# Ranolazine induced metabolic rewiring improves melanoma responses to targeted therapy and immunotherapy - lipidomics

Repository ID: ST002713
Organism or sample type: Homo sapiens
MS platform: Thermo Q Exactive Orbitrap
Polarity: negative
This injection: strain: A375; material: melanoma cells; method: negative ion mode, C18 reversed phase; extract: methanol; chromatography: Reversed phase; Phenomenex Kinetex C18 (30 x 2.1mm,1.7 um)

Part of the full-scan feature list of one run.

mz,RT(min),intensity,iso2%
222.1245,0.85,1.9e4,-
137.0345,0.85,1.3e4,-
168.0658,0.85,1.3e4,-
178.8835,0.85,1.2e4,-
289.1662,0.85,9.0e3,-
228.1239,0.85,8.9e3,-
153.1023,0.86,5.6e4,-
190.9854,0.86,3.2e4,-
202.0980,0.86,2.4e4,-
139.0866,0.86,2.1e4,-
212.1037,0.86,2.0e4,-
416.9159,0.86,2.0e4,-
211.1447,0.86,1.5e4,-
250.1559,0.86,1.3e4,-
144.0556,0.86,1.2e4,-
171.1131,0.86,1.2e4,-
233.1038,0.86,1.1e4,-
143.0814,0.86,1.1e4,-
262.1561,0.86,9.9e3,-
343.1757,0.86,7.6e3,-
253.1446,0.86,1.6e4,-
475.0719,0.86,1.6e4,-
148.0757,0.86,1.5e4,-
179.8595,0.86,1.4e4,-
297.0472,0.86,1.4e4,-
180.8551,0.86,1.0e4,-
209.8494,0.86,9.6e3,-
174.9332,0.87,2.0e4,-
182.8559,0.87,1.4e4,-
218.9581,0.87,1.2e4,-
220.9599,0.87,9.0e3,-
299.1141,0.87,8.5e3,-
178.8582,0.88,2.4e4,-
137.8907,0.88,2.3e4,-
196.8943,0.88,2.1e4,-
183.0767,0.88,1.5e4,-
283.1190,0.88,1.0e4,-
434.1523,0.88,9.7e3,-
236.9482,0.88,9.6e3,-
267.1604,0.88,7.5e3,-
174.8601,0.88,2.2e4,-
158.0813,0.88,2.0e4,-
136.8905,0.89,1.5e5,-
223.1449,0.89,1.4e4,-
198.1130,0.89,1.4e4,-
361.2425,0.89,1.3e4,-
136.0393,0.89,1.0e4,-
175.0869,0.89,9.4e3,-
203.0226,0.90,4.7e4,-
377.9143,0.90,1.3e4,-
205.0976,0.90,1.1e4,-
268.9421,0.90,1.0e4,-
180.1021,0.90,9.9e3,-
238.9751,0.90,9.8e3,-
193.1088,0.90,8.6e3,-
535.0163,0.90,8.4e3,-
241.2235,0.90,7.4e3,-
318.9805,0.90,7.2e4,-
177.8592,0.90,2.6e4,-
417.2517,0.90,2.3e4,-
132.8990,0.90,2.3e4,-
182.8608,0.90,1.4e4,-
147.0190,0.90,9.5e3,-
232.0615,0.90,9.1e3,-
209.0928,0.90,8.7e3,-
433.1495,0.91,3.1e4,-
163.0755,0.91,1.0e4,-
303.1451,0.91,8.9e3,-
196.0972,0.91,8.5e3,-
343.1392,0.91,7.9e3,-
185.1498,0.91,6.4e3,-
207.1134,0.91,2.4e4,-
362.9701,0.91,2.4e4,-
156.1020,0.91,8.2e3,-
180.8588,0.92,3.8e4,-
176.8582,0.92,1.8e4,-
221.0817,0.92,1.0e4,-
333.1559,0.92,9.7e3,-
166.0500,0.92,8.3e3,-
327.1816,0.92,7.8e3,-
253.1082,0.93,8.4e3,-
171.1344,0.93,6.2e3,-
235.9781,0.93,8.3e4,-
210.8483,0.93,1.2e4,-
140.0341,0.93,7.9e3,-
235.1337,0.93,7.9e3,-
305.1613,0.93,6.5e3,-
305.0236,0.94,1.1e4,-
127.0752,0.94,9.0e3,-
343.1762,0.94,8.6e3,-
327.2179,0.94,8.0e3,-
218.0061,0.95,6.5e4,-
418.1354,0.95,1.4e4,-
165.1025,0.95,1.2e4,-
177.1026,0.95,1.0e4,-
287.9945,0.95,9.3e3,-
236.9769,0.95,1.1e5,-
186.1210,0.95,1.5e4,-
180.9228,0.95,1.0e4,-
167.1069,0.95,8.7e3,-
286.1664,0.95,7.2e3,-
235.9637,0.96,1.2e4,-
130.0578,0.96,7.6e3,-
148.9691,0.96,7.5e3,-
234.9662,0.96,6.9e3,-
357.1348,0.97,1.0e5,-
417.2515,0.97,1.5e4,-
417.0661,0.97,1.3e4,-
237.9733,0.97,1.4e4,-
239.0922,0.97,1.1e4,-
175.0869,0.97,9.1e3,-
209.1543,0.97,7.4e3,-
215.8846,0.97,6.5e3,-
242.1844,0.98,9.1e3,-
250.1198,0.98,8.5e3,-
313.1298,0.98,7.5e3,-
196.0974,0.98,7.0e3,-
216.9920,0.98,6.5e3,-
254.9590,0.98,6.4e3,-
201.8585,0.99,8.1e3,-
220.9600,0.99,1.1e4,-
127.0137,0.99,8.4e3,-
171.0768,0.99,7.6e3,-
161.0347,1.00,7.8e3,-
156.1021,1.00,7.3e3,-
228.1239,1.01,9.2e3,-
226.1448,1.01,7.1e3,-
141.0546,1.01,1.5e4,-
235.9613,1.01,1.3e4,-
370.9231,1.01,1.2e4,-
218.9988,1.01,7.8e3,-
287.1867,1.02,6.8e3,-
202.0290,1.03,9.2e3,-
180.1023,1.03,8.2e3,-
142.0863,1.03,7.7e3,-
253.1082,1.03,6.6e3,-
210.9311,1.03,8.7e3,-
174.9539,1.04,2.5e4,-
137.0346,1.04,9.0e3,-
344.2445,1.04,8.1e3,-
195.0658,1.04,6.8e3,-
375.2029,1.04,6.6e3,-
251.0597,1.04,6.5e3,-
343.1398,1.04,6.2e3,-
329.1973,1.05,8.8e3,-
233.8672,1.05,8.2e3,-
161.0712,1.05,7.5e3,-
234.9711,1.05,1.9e4,-
489.1776,1.05,1.8e4,-
342.2290,1.05,1.3e4,-
216.9985,1.05,1.2e4,-
198.0768,1.05,6.1e3,-
174.9462,1.06,8.4e3,-
160.9730,1.06,6.8e3,-
142.9431,1.06,6.3e3,-
207.1023,1.06,6.3e3,-
216.8535,1.07,2.4e4,-
277.1447,1.07,1.1e4,-
210.1132,1.07,8.4e3,-
287.1866,1.07,8.5e3,-
166.0502,1.07,7.4e3,-
281.1758,1.07,5.8e3,-
152.0820,1.08,5.9e3,-
301.9065,1.09,7.5e3,-
289.1664,1.09,6.5e3,-
241.0722,1.09,9.3e3,-
234.9663,1.09,9.1e3,-
162.9129,1.09,6.5e3,-
203.0294,1.09,6.4e3,-
457.2450,1.09,5.8e3,-
230.9772,1.10,8.2e3,-
199.0608,1.10,7.0e3,-
361.1873,1.10,6.9e3,-
250.1561,1.10,5.6e3,-
405.2858,1.11,7.2e3,-
251.2017,1.11,7.0e3,-
403.2706,1.11,5.7e3,-
189.0301,1.11,5.5e3,-
177.0550,1.11,5.5e3,-
212.1289,1.11,7.8e3,-
154.0613,1.11,7.6e3,-
419.2293,1.12,9.5e3,-
276.9410,1.12,8.4e3,-
347.1715,1.12,7.3e3,-
194.0817,1.12,6.3e3,-
215.8847,1.12,6.0e3,-
176.9494,1.13,1.1e4,-
169.0611,1.13,6.1e3,-
187.0093,1.13,7.9e3,-
171.1131,1.13,6.0e3,-
305.1613,1.13,5.4e3,-
191.9832,1.15,9.4e4,-
182.0929,1.15,7.8e3,-
188.1286,1.15,7.0e3,-
431.1922,1.15,5.7e3,-
343.1400,1.15,7.2e3,-
431.3012,1.15,6.9e3,-
433.2080,1.15,6.1e3,-
234.9880,1.16,7.6e3,-
207.9519,1.16,7.3e3,-
261.1349,1.16,6.3e3,-
202.0289,1.17,1.2e4,-
289.0871,1.17,1.1e4,-
337.2367,1.17,8.2e3,-
237.9503,1.17,7.5e3,-
239.0670,1.18,1.2e4,-
459.1664,1.19,1.1e4,-
325.0787,1.19,7.4e3,-
429.2495,1.19,6.9e3,-
209.8495,1.19,5.9e3,-
228.9790,1.19,2.1e4,-
361.2237,1.19,1.1e4,-
375.1663,1.19,7.8e3,-
417.2496,1.19,6.4e3,-
181.1228,1.19,6.3e3,-
345.2286,1.21,1.3e4,-
154.0613,1.21,7.5e3,-
215.0511,1.22,1.2e4,-
299.0445,1.22,8.7e3,-
267.1604,1.22,7.9e3,-
401.1820,1.22,7.2e3,-
471.2602,1.22,6.5e3,-
361.1873,1.22,6.3e3,-
431.3015,1.22,6.0e3,-
248.0801,1.23,4.3e4,-
218.8762,1.23,6.5e3,-
368.9769,1.24,1.2e5,-
399.9802,1.24,6.7e3,-
389.2186,1.24,6.1e3,-
412.9670,1.25,4.5e4,-
248.5819,1.25,1.1e4,-
498.1709,1.25,8.0e3,-
215.8847,1.25,7.0e3,-
267.1239,1.25,8.2e3,-
373.2235,1.25,6.4e3,-
249.0779,1.25,5.8e3,-
237.9783,1.26,1.1e4,-
211.9190,1.26,8.6e3,-
180.1023,1.26,6.6e3,-
152.0344,1.27,9.9e3,-
251.1654,1.27,8.0e3,-
132.0556,1.27,7.4e3,-
187.0093,1.27,6.7e3,-
214.1082,1.27,5.6e3,-
224.0274,1.28,1.0e5,-
240.0584,1.28,3.9e4,-
241.0565,1.28,3.6e4,-
497.1679,1.28,2.8e4,-
237.9741,1.28,1.7e4,-
271.9408,1.28,1.5e4,-
369.9253,1.28,1.3e4,-
309.1711,1.28,9.1e3,-
161.0348,1.28,7.9e3,-
385.2235,1.28,6.6e3,-
203.0925,1.28,6.6e3,-
226.1448,1.28,6.6e3,-
207.1023,1.28,6.1e3,-
392.9654,1.28,7.1e3,-
339.1815,1.28,6.2e3,-
165.0549,1.29,9.4e3,-
327.1451,1.29,8.9e3,-
221.1545,1.29,7.6e3,-
387.1664,1.29,7.6e3,-
445.2083,1.29,6.9e3,-
289.1662,1.29,6.7e3,-
181.1228,1.29,6.5e3,-
160.9346,1.30,3.0e4,-
399.2391,1.30,9.4e3,-
255.1353,1.30,8.6e3,-
261.1349,1.30,8.3e3,-
236.1405,1.30,8.1e3,-
593.1226,1.30,7.7e3,-
448.1379,1.30,6.8e3,-
210.9311,1.30,6.4e3,-
233.8672,1.31,7.9e3,-
230.9774,1.31,7.8e3,-
130.0579,1.31,7.3e3,-
221.0817,1.31,7.2e3,-
265.1811,1.32,7.6e3,-
268.2367,1.32,6.5e3,-
182.9206,1.32,6.1e3,-
447.1348,1.33,3.5e4,-
411.2393,1.33,2.0e4,-
237.9725,1.33,1.1e4,-
489.2708,1.33,8.9e3,-
347.1715,1.33,8.3e3,-
192.8558,1.33,6.6e3,-
315.2179,1.33,6.2e3,-
385.2235,1.34,8.4e3,-
238.9481,1.34,8.0e3,-
475.2914,1.34,7.2e3,-
209.0817,1.34,6.0e3,-
212.1371,1.34,5.5e3,-
282.2443,1.34,7.0e3,-
180.0660,1.35,8.1e3,-
403.2340,1.35,8.1e3,-
517.2656,1.35,7.7e3,-
234.9662,1.35,6.1e3,-
232.9754,1.36,1.5e5,-
292.0256,1.36,2.8e4,-
287.9946,1.36,2.4e4,-
231.9785,1.36,1.1e4,-
166.0502,1.36,8.4e3,-
251.2018,1.36,7.4e3,-
343.2491,1.36,8.0e3,-
281.2126,1.36,6.4e3,-
433.2081,1.37,7.1e3,-
132.9223,1.37,7.0e3,-
203.0926,1.37,6.8e3,-
483.2603,1.37,6.7e3,-
130.0580,1.37,6.4e3,-
202.9870,1.38,2.7e4,-
357.1559,1.38,8.8e3,-
401.1819,1.38,8.2e3,-
237.9736,1.38,1.9e4,-
255.0877,1.38,1.3e4,-
445.1869,1.38,1.2e4,-
297.2801,1.38,9.4e3,-
323.1866,1.38,8.8e3,-
297.1711,1.38,6.8e3,-
417.2499,1.39,9.7e3,-
228.1685,1.39,9.6e3,-
251.0598,1.39,8.3e3,-
255.2510,1.39,5.4e3,-
375.2392,1.41,1.5e4,-
303.1817,1.41,8.4e3,-
311.1868,1.41,7.9e3,-
225.9265,1.41,7.5e3,-
180.1024,1.41,6.2e3,-
435.1221,1.41,3.5e4,30
315.2180,1.41,7.7e3,-
593.1229,1.41,7.3e3,-
387.1666,1.42,1.1e4,-
202.0289,1.42,8.7e3,-
519.2813,1.42,8.3e3,-
339.1815,1.42,7.2e3,-
221.0669,1.42,6.5e3,-
273.1710,1.42,6.4e3,-
277.1812,1.42,1.1e4,-
176.8583,1.42,7.7e3,-
265.1812,1.42,6.8e3,-
314.2424,1.42,6.5e3,-
267.1143,1.43,9.9e3,-
377.2183,1.43,6.3e3,-
127.0753,1.44,8.3e3,-
127.0138,1.44,7.3e3,-
517.2658,1.44,1.0e4,-
361.1873,1.44,9.4e3,-
305.1612,1.44,8.5e3,-
182.8610,1.44,7.6e3,-
311.1504,1.44,6.0e3,-
200.1369,1.45,1.1e4,-
299.0267,1.45,7.2e3,-
478.2532,1.46,1.2e4,-
166.0502,1.46,7.7e3,-
317.1245,1.46,6.6e3,-
462.9644,1.46,1.2e4,-
253.0873,1.46,8.5e3,-
418.9739,1.47,1.9e4,-
144.0737,1.47,1.2e4,-
393.9630,1.47,1.0e4,-
385.2236,1.47,7.7e3,-
295.1916,1.47,7.0e3,-
212.1371,1.47,6.9e3,-
179.0819,1.47,6.5e3,-
411.9358,1.47,6.2e3,-
141.0659,1.48,8.1e3,-
259.0824,1.48,7.6e3,-
234.9880,1.48,6.5e3,-
281.1761,1.48,8.8e3,-
401.1819,1.48,8.6e3,-
524.6579,1.49,5.3e4,-
237.9783,1.49,9.3e3,-
148.9692,1.49,8.8e3,-
359.2444,1.49,7.7e3,-
184.9851,1.49,7.2e3,-
176.8583,1.49,6.7e3,-
487.6502,1.50,5.4e4,-
238.9482,1.50,7.8e3,-
397.2232,1.50,7.8e3,-
397.2597,1.50,7.8e3,-
253.1083,1.50,7.7e3,-
415.3069,1.50,7.4e3,-
427.2337,1.50,7.2e3,-
512.6575,1.51,1.6e4,-
237.9504,1.51,8.1e3,-
433.2082,1.51,1.0e4,-
789.5487,1.51,9.8e3,-
361.2236,1.51,7.4e3,-
251.1291,1.52,9.3e3,-
369.1921,1.52,9.0e3,-
251.1654,1.52,8.8e3,-
311.1868,1.52,8.6e3,-
212.1370,1.52,7.9e3,-
261.1348,1.52,7.4e3,-
287.2230,1.53,2.3e4,-
371.2444,1.53,1.6e4,-
267.1604,1.53,8.2e3,-
477.2342,1.53,7.9e3,-
142.9239,1.53,6.7e3,-
